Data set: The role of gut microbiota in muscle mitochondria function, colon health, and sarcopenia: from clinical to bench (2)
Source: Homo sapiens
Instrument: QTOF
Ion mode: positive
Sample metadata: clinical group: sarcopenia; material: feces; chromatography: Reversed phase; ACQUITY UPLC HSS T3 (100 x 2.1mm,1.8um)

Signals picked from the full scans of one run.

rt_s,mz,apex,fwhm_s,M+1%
88,244.128,6.0e2,18,-
88,110.035,3.4e2,6,-
88,144.103,3.3e2,4,-
89,150.077,1.2e3,4,-
89,204.087,5.5e2,5,-
89,227.139,3.9e2,13,-
89,268.104,1.1e3,6,-
89,290.086,5.9e2,5,-
90,297.146,6.4e2,11,-
90,203.081,5.6e2,12,-
90,158.081,5.4e2,6,-
90,127.956,3.3e2,17,-
90,168.139,5.6e2,5,-
90,71.953,4.2e2,83,-
90,128.107,2.7e2,6,-
91,135.030,4.9e2,4,-
91,181.134,3.0e2,5,-
91,189.110,5.3e2,8,-
91,91.015,4.9e2,61,-
91,337.141,3.5e2,12,-
91,136.075,3.3e2,17,-
91,126.999,3.2e2,5,-
92,189.123,9.2e2,10,-
92,246.996,5.4e2,4,-
92,232.134,2.8e2,2,-
92,180.138,1.4e3,11,-
92,82.998,1.3e3,79,-
92,342.155,1.3e3,34,29
92,205.969,8.5e2,4,-
92,157.974,7.6e2,57,-
92,143.019,5.2e2,58,-
92,283.982,4.6e2,3,-
92,243.134,3.0e2,2,-
93,248.092,6.4e2,7,-
93,253.081,5.1e2,6,-
93,187.087,4.0e2,3,-
93,239.025,3.8e2,4,-
93,189.992,3.6e2,7,-
93,273.144,5.5e2,10,-
93,287.972,4.0e2,3,-
94,99.979,1.0e3,103,-
94,184.060,9.9e2,9,-
94,153.041,9.1e2,6,-
94,220.099,4.4e2,6,-
94,231.134,4.3e2,7,-
94,159.993,3.8e2,24,-
94,287.160,3.4e2,4,-
94,255.136,3.1e2,6,-
94,141.102,5.3e2,4,-
94,126.022,5.1e2,90,-
94,201.124,3.9e2,7,-
95,219.133,1.3e3,7,-
95,158.118,8.9e2,4,-
95,217.191,6.9e2,10,-
95,194.081,4.5e2,12,-
95,282.134,4.4e2,13,-
95,132.958,4.1e2,48,-
95,321.150,4.0e2,6,-
95,367.150,3.5e2,4,-
95,100.974,2.9e2,3,-
95,245.160,1.5e3,5,-
95,193.097,8.8e2,6,-
95,166.050,4.5e2,10,-
95,261.133,4.3e2,6,-
95,269.150,3.6e2,17,-
95,224.150,3.3e2,4,-
95,272.937,2.9e2,11,-
96,335.110,1.1e3,7,-
96,183.112,8.6e2,12,-
96,181.072,6.4e2,4,-
96,279.100,6.0e2,9,-
96,103.054,4.2e2,4,-
96,306.154,3.8e2,3,-
96,266.100,3.5e2,4,-
96,91.055,3.0e2,5,-
96,159.033,2.6e2,3,-
96,192.065,1.5e3,4,-
96,143.070,1.2e3,6,-
96,434.237,8.2e2,4,-
96,130.086,7.5e2,5,-
96,112.953,6.7e2,60,-
96,170.081,4.5e2,13,-
96,185.081,4.4e2,5,-
96,278.159,4.1e2,4,-
96,328.192,3.3e2,3,-
97,387.126,1.4e3,5,-
97,86.061,4.6e2,10,-
97,322.175,4.6e2,5,-
97,128.070,3.8e2,3,-
97,271.129,3.5e2,9,-
97,95.048,2.7e2,3,-
97,209.093,1.4e3,6,-
97,382.150,1.1e3,4,-
97,279.141,7.4e2,7,-
97,207.113,7.0e2,11,-
97,172.133,6.3e2,5,-
97,300.105,4.9e2,4,-
97,85.029,4.6e2,8,-
97,142.954,4.3e2,36,-
97,77.039,4.1e2,6,-
